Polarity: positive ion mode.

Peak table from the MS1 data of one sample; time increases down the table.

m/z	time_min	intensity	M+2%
124.041	0.98	8.8e1	-
664.117	0.98	8.7e1	-
344.084	0.98	8.5e1	-
704.041	0.98	8.3e1	-
833.099	0.98	8.2e1	-
348.068	0.98	8.2e1	-
980.177	0.98	7.7e1	-
702.042	0.98	7.1e1	-
684.077	0.98	6.7e1	-
586.108	0.98	5.5e1	-
921.023	0.98	5.3e1	-
841.088	0.98	4.8e1	-
720.028	0.98	4.4e1	-
652.036	0.98	4.3e1	-
463.039	0.98	4.2e1	-
584.120	0.98	3.8e1	-
210.061	0.98	2.9e1	-
146.063	0.99	1.3e2	-
491.978	0.99	1.2e2	-
804.130	0.99	9.8e1	-
377.048	0.99	7.8e1	-
674.038	0.99	7.0e1	-
933.019	0.99	6.6e1	-
270.099	0.99	5.6e1	-
184.021	0.99	5.2e1	-
676.023	0.99	4.6e1	-
178.038	0.99	4.5e1	-
460.025	1.00	1.3e2	-
718.038	1.00	6.3e1	-
265.018	1.00	5.5e1	-
591.072	1.00	3.3e1	-
496.994	1.01	7.4e1	-
689.017	1.01	2.9e1	-
145.049	1.01	2.9e1	-
533.064	1.01	7.8e1	-
414.017	1.01	3.6e1	-
230.991	1.02	1.3e2	-
411.008	1.02	4.3e1	-
179.053	1.02	3.1e1	-
147.936	1.03	3.0e1	-
